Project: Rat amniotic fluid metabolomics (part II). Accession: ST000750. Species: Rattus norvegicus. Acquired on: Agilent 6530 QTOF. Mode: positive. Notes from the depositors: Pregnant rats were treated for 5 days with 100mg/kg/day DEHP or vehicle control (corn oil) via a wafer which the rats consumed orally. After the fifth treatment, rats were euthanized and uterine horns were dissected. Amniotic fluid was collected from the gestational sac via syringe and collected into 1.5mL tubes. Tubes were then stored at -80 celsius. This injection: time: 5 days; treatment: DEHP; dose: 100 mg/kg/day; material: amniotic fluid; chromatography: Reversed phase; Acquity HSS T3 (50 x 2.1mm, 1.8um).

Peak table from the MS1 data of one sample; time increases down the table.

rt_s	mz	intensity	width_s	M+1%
1393	315.138	1.9e3	4	-
1393	306.100	1.7e3	3	-
1393	321.122	1.7e3	4	-
1393	311.118	1.6e3	4	-
1394	667.275	5.7e3	4	42
1394	660.560	5.6e3	3	-
1394	607.255	5.3e3	4	39
1394	581.242	4.2e3	4	54
1394	299.143	3.0e3	2	-
1394	707.328	2.6e3	3	41
1394	100.963	2.1e3	3	-
1394	285.126	2.0e3	3	-
1394	997.895	1.9e3	2	-
1394	721.312	1.9e3	4	60
1394	643.436	1.6e3	3	-
1394	759.630	8.0e3	2	-
1394	344.350	5.5e3	3	-
1394	777.601	5.3e3	3	-
1394	442.264	4.5e3	3	-
1394	526.482	3.8e3	3	-
1394	681.684	3.7e3	3	60
1394	419.288	3.5e3	3	-
1394	240.628	3.1e3	4	-
1394	724.591	3.1e3	3	63
1394	767.572	2.7e3	2	-
1394	398.259	2.6e3	2	-
1394	414.265	2.6e3	5	-
1394	769.572	2.3e3	3	-
1394	190.644	2.3e3	4	-
1394	438.272	2.1e3	4	-
1394	749.599	2.1e3	2	-
1394	731.594	2.0e3	2	-
1394	418.281	1.9e3	3	-
1394	770.587	1.8e3	2	-
1394	406.316	1.8e3	3	-
1395	376.300	6.8e3	6	37
1395	412.265	6.5e3	4	-
1395	603.365	2.6e3	3	-
1395	253.626	2.5e3	4	-
1395	490.281	2.0e3	3	-
1395	552.251	1.9e3	3	-
1395	420.282	1.8e3	3	-
1395	399.258	5.1e3	4	-
1395	200.133	3.4e3	11	-
1395	407.319	2.7e3	5	-
1396	349.247	2.4e3	3	-
1396	553.404	1.8e3	6	-
1397	192.117	5.9e3	3	28
1397	97.971	2.5e3	28	-
1397	127.981	6.0e3	7	-
1397	345.279	4.2e3	3	35
1397	295.196	3.7e3	47	-
1397	304.936	2.3e3	9	-
1398	168.018	1.8e3	10	-
1398	664.442	2.4e3	4	53
1398	214.988	2.3e3	5	-
1398	211.932	2.2e3	6	-
1398	337.239	2.2e3	13	-
1398	686.453	2.1e3	4	64
1398	923.013	2.1e3	104	-
1398	187.102	1.8e3	4	-
1399	642.420	3.9e3	3	64
1399	643.448	1.7e3	3	-
1399	620.412	5.1e3	4	65
1399	221.147	2.2e3	17	-
1399	651.391	1.9e3	4	-
1399	629.388	1.7e3	4	80
1400	196.136	7.5e3	3	28
1400	598.395	6.7e3	5	67
1400	290.237	5.4e3	3	-
1400	370.355	2.6e3	15	-
1400	310.750	2.4e3	2	-
1400	576.385	7.7e3	3	73
1400	598.399	6.4e3	4	72
1400	411.323	3.4e3	3	-
1400	599.417	2.0e3	4	-
1401	220.647	4.5e3	19	-
1401	585.358	3.4e3	4	63
1401	607.372	2.6e3	4	-
1401	563.346	3.9e3	4	30
1401	423.255	3.4e3	15	-
1401	376.354	2.7e3	4	-
1402	510.345	8.0e3	4	65
1402	180.118	4.9e3	4	-
1402	541.331	3.5e3	3	58
1402	290.928	1.9e3	40	-
1402	507.337	1.6e3	4	-
1402	488.333	7.5e3	3	54
1402	519.321	3.6e3	2	58
1402	423.333	2.5e3	8	-
1402	393.292	2.2e3	3	-
1403	395.310	2.9e3	6	-
1403	997.724	2.3e3	34	66
1403	201.010	1.6e3	4	-
1403	465.371	5.4e3	4	-
1403	444.307	3.9e3	3	42
1403	466.822	3.2e3	4	-
1403	497.306	2.6e3	3	64
1403	454.341	2.2e3	6	-
1403	464.372	2.2e3	7	-
